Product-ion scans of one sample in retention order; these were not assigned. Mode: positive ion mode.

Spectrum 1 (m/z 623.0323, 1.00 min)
351.960:12 393.973:21 413.977:11 415.973:15 455.987:18 475.995:27 477.992:41 540.007:100 558.018:32 623.034:88

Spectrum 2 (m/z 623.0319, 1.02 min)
331.955:10 393.972:24 413.980:16 455.985:17 475.995:20 477.990:39 540.008:77 541.012:10 558.017:35 623.032:100

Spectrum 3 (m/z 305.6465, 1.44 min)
70.060:18 84.040:76 102.052:22 110.068:100 176.080:15 194.091:12 215.137:25 221.102:50 249.097:25 267.112:14

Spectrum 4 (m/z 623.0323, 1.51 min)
393.967:25 413.978:20 415.974:14 455.991:13 475.995:24 477.993:39 540.005:89 541.009:14 558.015:45 623.034:100

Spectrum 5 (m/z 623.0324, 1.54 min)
393.974:19 413.978:18 415.976:12 455.989:18 475.994:20 477.991:28 540.008:68 541.006:10 558.020:31 623.032:100

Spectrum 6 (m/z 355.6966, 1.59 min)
70.061:15 84.040:17 84.077:19 86.092:10 110.068:37 129.100:100 141.100:9 240.134:28 258.146:10 267.109:10

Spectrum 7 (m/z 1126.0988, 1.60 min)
132.079:5 136.061:6 146.058:7 188.069:100 189.074:16 204.085:4 205.097:72 922.005:37 923.000:12

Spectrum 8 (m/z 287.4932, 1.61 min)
70.060:82 84.039:21 84.076:87 102.052:22 112.082:21 129.100:100 136.072:27 147.111:22 152.055:23 269.123:24

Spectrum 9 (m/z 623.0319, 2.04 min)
351.959:10 393.970:29 413.979:21 455.988:17 475.994:32 477.991:42 540.007:100 541.005:14 558.018:44 623.032:92

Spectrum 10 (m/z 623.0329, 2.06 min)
393.971:18 413.980:12 415.973:13 455.989:19 475.997:22 477.990:42 540.008:100 541.012:16 558.017:38 623.031:93

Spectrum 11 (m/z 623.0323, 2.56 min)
331.957:11 393.972:16 415.973:19 455.990:26 475.996:28 477.990:42 540.007:100 541.009:11 558.019:44 623.032:94

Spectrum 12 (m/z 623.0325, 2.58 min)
393.968:21 413.975:17 415.970:12 455.990:19 475.997:18 477.991:36 540.007:100 541.008:15 558.022:30 623.033:94

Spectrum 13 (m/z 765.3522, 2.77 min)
101.066:6 244.128:35 297.121:20 314.146:10 341.182:100 342.186:17 408.154:6 425.181:11

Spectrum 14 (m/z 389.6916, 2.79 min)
70.060:41 102.051:12 110.067:100 141.100:11 199.105:19 215.138:40 221.101:15 227.100:14 267.109:16 378.141:14

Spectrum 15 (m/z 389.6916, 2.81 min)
70.060:41 84.040:15 86.092:20 102.052:26 110.067:100 199.107:21 215.140:24 227.102:19 231.097:16 378.141:18

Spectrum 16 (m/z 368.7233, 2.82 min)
70.060:37 84.077:27 110.066:11 129.099:100 130.103:14 147.111:10 169.095:11 226.153:31 227.102:9 244.165:28

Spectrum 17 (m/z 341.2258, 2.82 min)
72.075:8 84.076:19 86.093:7 110.068:100 111.070:10 112.081:9 129.100:16 136.080:12 185.128:12 280.166:32

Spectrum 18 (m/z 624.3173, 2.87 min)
477.990:7 540.008:15 558.018:5 622.028:100

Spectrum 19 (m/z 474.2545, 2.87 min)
70.060:30 102.052:22 110.068:22 129.063:35 129.100:47 156.075:36 186.086:64 215.138:100 216.141:26 253.129:32

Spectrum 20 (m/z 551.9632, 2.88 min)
70.060:100 84.076:22 127.084:83 129.100:43 155.080:72 157.095:23 186.123:34 226.119:24 283.175:27 380.229:33

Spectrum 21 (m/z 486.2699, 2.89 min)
70.060:32 98.057:18 126.054:24 127.083:100 129.100:37 155.079:68 195.111:21 244.128:34 283.178:57 380.229:59

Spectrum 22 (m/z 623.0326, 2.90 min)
331.957:14 393.972:21 413.981:21 415.971:19 455.988:25 475.992:23 477.992:34 540.006:100 558.019:37 623.031:74

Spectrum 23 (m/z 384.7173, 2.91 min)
70.060:57 84.040:30 84.076:25 102.050:41 129.099:28 155.080:28 173.091:30 183.147:47 211.143:27 244.165:100

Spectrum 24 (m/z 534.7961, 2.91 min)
70.060:40 126.052:40 127.084:89 129.100:24 155.080:100 195.110:31 244.128:42 252.135:24 283.179:39 380.228:54

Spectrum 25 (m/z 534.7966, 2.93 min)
70.061:31 126.052:25 127.084:100 129.099:23 155.080:86 186.125:17 195.112:25 244.129:45 283.176:29 380.230:46

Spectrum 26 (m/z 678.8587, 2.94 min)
70.060:22 110.069:77 185.092:21 213.086:21 320.172:39 332.145:55 348.168:100 349.172:24 451.195:16 560.247:12

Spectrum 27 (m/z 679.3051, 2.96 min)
70.060:23 110.068:100 127.085:32 155.081:31 213.084:17 226.121:20 320.172:46 332.147:35 348.167:93 679.304:57

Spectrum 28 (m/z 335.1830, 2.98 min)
86.092:14 102.050:15 120.064:16 124.085:25 209.103:17 235.119:23 263.115:25 264.100:14 281.124:100 282.128:18

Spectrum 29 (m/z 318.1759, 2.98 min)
70.059:29 84.076:41 110.068:100 129.100:43 130.084:36 166.060:56 220.108:37 237.136:69 251.149:27 258.144:29

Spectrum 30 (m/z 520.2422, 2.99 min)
84.077:31 102.050:17 120.078:100 129.099:44 130.082:23 147.112:28 197.127:25 243.138:17 294.181:40 520.247:29

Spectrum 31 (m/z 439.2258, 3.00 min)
70.060:35 72.075:25 110.068:100 143.116:28 215.139:57 221.104:17 227.103:30 354.173:15 356.148:23 424.148:15

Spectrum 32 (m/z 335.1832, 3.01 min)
120.061:18 124.084:21 209.102:19 235.119:27 237.099:13 263.113:27 264.099:14 281.125:100 282.126:17 320.136:15

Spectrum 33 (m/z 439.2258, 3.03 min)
70.060:43 72.076:40 110.068:100 143.115:35 215.139:77 221.103:26 227.101:33 354.174:25 356.146:39 396.154:24

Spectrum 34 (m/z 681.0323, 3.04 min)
70.060:26 98.056:17 126.051:17 127.082:48 129.101:23 155.080:100 226.117:20 244.130:20 283.177:23 380.232:31

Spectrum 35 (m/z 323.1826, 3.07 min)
70.059:22 84.040:40 86.092:48 102.052:43 110.067:44 129.100:23 227.102:21 268.142:24 269.125:100 286.150:55

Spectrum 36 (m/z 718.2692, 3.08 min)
136.072:27 202.084:15 226.120:15 244.128:14 251.104:100 262.069:13 279.099:43 296.128:15 336.124:40 423.152:19

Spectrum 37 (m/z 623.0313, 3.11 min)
129.099:12 331.955:16 393.970:20 413.979:18 455.987:15 475.992:27 477.988:41 540.007:100 558.017:40 623.031:82

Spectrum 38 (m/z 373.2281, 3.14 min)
84.076:55 86.092:46 88.036:8 129.099:100 130.101:8 141.101:11 156.100:17 201.123:46 240.133:22 260.197:15

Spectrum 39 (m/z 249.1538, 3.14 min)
69.064:9 84.076:100 85.035:10 86.091:26 110.021:8 113.104:14 129.099:71 141.102:8 240.134:22 241.121:11

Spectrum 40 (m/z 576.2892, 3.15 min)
86.092:16 110.068:100 129.099:26 147.111:14 234.145:26 320.174:26 321.178:24 348.170:45 371.157:18 576.286:18

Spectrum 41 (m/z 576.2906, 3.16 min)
70.060:16 84.076:16 86.093:16 110.068:100 129.100:20 130.083:16 320.172:24 321.178:16 348.168:38 576.290:19

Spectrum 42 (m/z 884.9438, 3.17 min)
70.061:16 155.082:13 157.094:16 244.130:100 245.135:15 283.143:18 331.161:18 380.230:21 387.172:33 676.279:36

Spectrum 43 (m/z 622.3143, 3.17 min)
203.101:69 231.096:19 393.971:23 413.980:18 415.975:16 455.982:20 475.995:22 477.989:30 540.008:100 558.019:36

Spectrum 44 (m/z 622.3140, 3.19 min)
70.060:10 203.104:36 289.944:11 393.973:17 455.989:25 475.998:17 477.989:42 540.010:100 541.008:12 558.019:36

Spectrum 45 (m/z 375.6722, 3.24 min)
84.076:30 86.092:28 88.035:31 104.049:19 129.100:100 171.076:16 185.056:35 203.067:17 240.133:24 260.197:14

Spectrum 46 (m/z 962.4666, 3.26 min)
70.061:14 84.039:13 101.066:17 126.052:15 155.078:17 203.103:100 226.118:16 643.302:21 771.370:19 828.389:22

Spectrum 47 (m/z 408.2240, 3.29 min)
84.039:11 86.092:27 110.067:9 118.083:15 129.098:11 136.073:22 156.099:12 183.114:10 201.123:100 386.183:10

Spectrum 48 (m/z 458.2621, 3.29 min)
70.061:25 86.092:13 110.069:11 129.097:11 159.112:10 201.125:12 215.139:100 230.076:14 272.159:28 291.146:19

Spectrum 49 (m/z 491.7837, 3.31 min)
86.092:87 183.148:57 187.144:47 197.128:49 203.101:48 211.143:40 231.099:36 244.166:100 291.146:54 325.188:74

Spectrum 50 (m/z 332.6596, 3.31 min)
74.055:15 110.067:47 120.077:32 129.099:28 136.073:61 156.076:100 235.120:34 237.124:22 253.132:31 322.157:14

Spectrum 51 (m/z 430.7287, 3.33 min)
86.092:31 120.077:14 129.100:11 141.101:11 156.099:16 201.123:100 202.124:15 229.120:13 268.141:11 400.196:12

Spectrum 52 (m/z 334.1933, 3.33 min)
70.060:42 110.067:25 129.099:25 130.084:27 136.073:83 147.112:25 195.086:23 239.113:100 251.102:38 322.152:41

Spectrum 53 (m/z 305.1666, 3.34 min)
84.076:36 86.093:29 120.079:15 129.100:100 173.126:40 184.105:15 209.091:24 226.119:16 244.130:12 294.184:7

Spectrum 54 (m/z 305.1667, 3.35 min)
84.077:33 86.092:32 120.079:17 129.100:100 130.101:11 173.127:39 184.109:14 209.092:20 226.118:16 244.129:11

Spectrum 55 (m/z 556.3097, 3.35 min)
72.076:14 86.091:16 155.079:12 186.121:12 213.086:16 214.117:38 230.113:100 231.114:13 279.137:13 280.138:9

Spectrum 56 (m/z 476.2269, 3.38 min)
84.076:17 86.092:80 102.051:24 120.078:21 156.101:17 159.074:19 199.073:16 201.122:100 217.082:26 245.076:21

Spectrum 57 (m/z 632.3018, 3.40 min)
70.060:35 101.067:21 102.052:36 172.060:33 203.101:100 259.094:27 266.113:93 301.101:28 335.172:38 363.166:30

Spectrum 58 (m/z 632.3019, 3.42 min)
70.060:20 102.051:15 203.102:75 259.094:15 266.114:100 267.118:15 335.172:36 363.164:29 448.259:23 476.256:21

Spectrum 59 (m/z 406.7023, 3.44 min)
86.093:43 110.067:24 129.098:28 136.073:43 166.059:32 197.128:22 207.123:29 215.137:39 235.118:100 251.100:25

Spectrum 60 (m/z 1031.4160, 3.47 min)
234.108:32 245.077:38 360.103:51 455.180:65 456.182:19 584.222:45 681.243:17 699.247:100 700.250:30 798.321:19

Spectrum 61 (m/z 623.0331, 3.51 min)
235.120:31 393.970:21 415.974:15 455.988:25 475.996:29 477.990:41 540.007:100 541.012:16 558.019:35 623.033:83

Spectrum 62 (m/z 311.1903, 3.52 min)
86.092:64 110.068:100 157.132:29 162.100:15 166.060:44 181.107:26 207.125:21 209.104:27 235.118:68 236.121:11

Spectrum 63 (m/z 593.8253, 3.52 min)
84.039:35 84.077:31 101.067:24 102.050:25 118.082:38 129.098:52 183.112:28 229.118:100 230.116:24 483.331:28

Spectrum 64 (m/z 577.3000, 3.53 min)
84.040:44 86.092:61 102.051:42 120.077:100 166.085:61 185.164:89 201.124:36 203.103:47 231.112:42 277.122:40

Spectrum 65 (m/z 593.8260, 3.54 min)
84.039:30 84.076:82 86.093:47 102.052:29 118.084:37 129.100:43 183.111:62 229.120:100 242.151:30 370.246:39

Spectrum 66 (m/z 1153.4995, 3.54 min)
294.145:20 432.138:23 644.290:24 731.313:17 739.288:22 860.363:36 941.351:27 942.357:16 988.428:18 1153.501:100

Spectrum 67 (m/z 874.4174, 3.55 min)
86.091:7 213.086:31 284.124:22 286.139:16 343.128:8 383.195:8 401.205:100 402.208:21 456.213:11 502.254:15

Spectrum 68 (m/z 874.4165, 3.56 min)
86.093:14 213.086:30 284.125:31 326.101:9 342.170:9 355.162:18 401.205:100 402.209:24 438.198:9 456.210:15

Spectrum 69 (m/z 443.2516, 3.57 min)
70.060:21 86.093:12 110.068:6 120.077:8 129.102:8 183.148:7 187.106:44 229.117:4 229.155:100 230.157:11

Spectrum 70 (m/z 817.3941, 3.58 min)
201.123:26 213.086:42 229.119:30 284.125:34 298.140:18 399.187:13 401.205:100 402.209:11 403.184:20 502.255:17

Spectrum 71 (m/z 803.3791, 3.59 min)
185.091:47 217.081:47 224.104:50 242.114:65 245.076:49 311.137:67 371.123:60 415.256:100 555.210:58 668.289:55

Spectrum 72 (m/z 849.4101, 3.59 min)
110.068:37 213.088:16 314.134:10 320.170:16 348.167:64 502.252:53 503.256:18 560.248:18 661.294:13 849.410:100

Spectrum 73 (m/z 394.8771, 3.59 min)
86.092:74 110.067:100 120.079:29 129.098:21 130.085:19 136.073:22 143.115:22 147.110:18 209.102:39 223.154:19

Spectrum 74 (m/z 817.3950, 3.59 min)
185.092:8 201.123:20 213.086:33 229.119:23 284.125:34 298.141:29 399.188:16 401.204:100 402.207:15 502.249:10

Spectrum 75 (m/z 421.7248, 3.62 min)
70.060:28 84.076:54 86.094:47 120.077:46 124.084:19 129.100:100 136.074:73 155.079:24 186.121:29 187.142:26

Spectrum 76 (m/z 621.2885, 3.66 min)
129.100:27 217.081:52 226.155:39 237.125:24 245.077:56 328.116:26 355.198:35 477.988:34 540.007:100 558.017:31

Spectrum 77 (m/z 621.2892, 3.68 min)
129.099:29 217.079:33 226.156:23 245.078:27 328.115:16 355.197:17 393.973:18 477.993:39 540.007:100 558.017:39

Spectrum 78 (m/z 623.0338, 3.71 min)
393.972:41 413.980:14 415.976:16 455.989:21 475.995:22 477.990:49 540.006:95 541.008:14 558.017:38 623.035:100

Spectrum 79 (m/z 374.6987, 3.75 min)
70.060:28 84.041:17 84.076:26 86.091:18 88.036:34 102.051:28 120.077:47 129.100:100 217.082:33 229.156:96

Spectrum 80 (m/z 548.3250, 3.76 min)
86.092:27 102.050:23 145.095:79 173.091:100 197.131:20 201.124:14 215.138:26 245.186:15 302.134:84 303.137:21

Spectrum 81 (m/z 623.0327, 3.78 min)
159.089:20 393.975:27 413.981:13 415.972:19 455.991:20 475.992:25 477.992:44 540.007:100 558.016:39 623.033:88

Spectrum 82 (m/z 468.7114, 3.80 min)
84.076:32 86.092:13 104.049:24 129.099:68 130.062:27 132.079:34 159.090:100 160.091:14 170.059:60 260.195:18

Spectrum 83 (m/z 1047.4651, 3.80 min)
129.101:18 213.085:13 244.130:16 344.126:20 544.223:12 585.241:11 675.302:36 716.290:13 916.365:15 1047.467:100

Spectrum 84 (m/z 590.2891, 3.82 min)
136.073:100 137.077:12 165.053:20 182.080:49 193.097:15 239.109:56 322.150:25 340.162:36 421.222:20 439.234:28

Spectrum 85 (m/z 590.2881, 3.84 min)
86.091:46 102.051:19 110.067:23 136.073:100 182.079:42 193.094:17 239.114:58 322.150:19 340.165:34 421.221:17

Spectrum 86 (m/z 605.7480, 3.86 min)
70.061:11 72.077:8 86.091:9 120.076:9 217.081:9 229.154:100 245.075:19 412.185:15 430.199:11 541.226:9

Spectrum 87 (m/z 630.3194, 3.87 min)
70.060:11 72.074:7 86.093:8 129.100:20 136.073:100 137.076:10 226.119:8 265.118:17 281.152:14 283.144:8

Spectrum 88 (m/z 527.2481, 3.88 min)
72.075:8 84.040:8 86.091:14 120.079:10 129.099:9 136.071:14 201.123:10 276.043:100 277.050:8 300.156:10

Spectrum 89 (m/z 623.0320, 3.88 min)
120.078:13 393.968:22 415.974:14 455.987:19 475.996:24 477.988:37 540.007:100 541.012:17 558.014:39 623.033:75

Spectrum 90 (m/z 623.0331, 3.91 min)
331.954:15 393.970:26 413.982:20 415.972:13 455.988:24 475.996:27 477.991:38 540.006:100 558.021:37 623.031:99

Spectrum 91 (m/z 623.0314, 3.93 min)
110.067:9 393.972:16 413.976:12 455.990:17 475.994:24 477.987:32 540.006:100 541.003:14 558.018:32 623.029:70

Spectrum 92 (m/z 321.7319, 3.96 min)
84.075:10 86.092:100 129.099:16 130.083:15 143.115:47 147.110:34 185.166:5 199.179:21 225.100:10 246.182:17

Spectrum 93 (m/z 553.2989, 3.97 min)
86.092:25 113.067:12 129.099:19 147.111:17 166.084:13 201.123:100 229.119:18 297.155:29 306.143:18 325.152:12

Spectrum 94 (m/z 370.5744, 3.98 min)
70.060:60 86.092:100 129.099:35 155.080:73 157.106:49 225.169:51 242.198:68 270.194:67 284.125:58 355.282:92

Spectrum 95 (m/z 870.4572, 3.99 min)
213.085:26 270.111:21 287.136:37 398.169:96 399.169:23 469.242:21 497.237:46 628.331:100 629.333:30 739.363:27

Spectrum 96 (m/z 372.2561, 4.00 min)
70.060:53 86.092:76 120.077:28 155.079:49 157.107:50 225.168:40 242.196:59 270.192:44 284.123:55 355.281:100

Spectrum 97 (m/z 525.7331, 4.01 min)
84.077:36 104.049:38 129.099:100 130.062:68 159.089:87 169.074:26 170.057:24 240.135:39 260.196:32 273.136:37

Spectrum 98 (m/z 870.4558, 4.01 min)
186.088:16 213.088:23 287.135:39 398.168:100 469.241:20 497.233:43 511.249:17 628.330:87 629.332:37 870.455:14

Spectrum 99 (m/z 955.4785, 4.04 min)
147.076:16 204.086:8 226.119:9 227.104:9 244.129:100 261.126:8 355.163:21 372.186:7 389.190:16 632.298:11

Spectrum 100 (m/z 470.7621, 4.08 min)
70.060:8 86.092:15 120.078:100 121.081:9 171.112:10 207.111:10 233.163:18 248.161:14 349.212:12 446.262:21

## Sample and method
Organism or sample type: Homo sapiens
MS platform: maXis
Sample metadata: material: sputum; clinical group: cystic fibrosis; method: Bruker maXis Impact II, C18 reversed-phase LC-MS/MS; extract: ethyl acetate and methanol
Title: Longitudinal CF Sputum Samples
Tags: Cystic Fibrosis
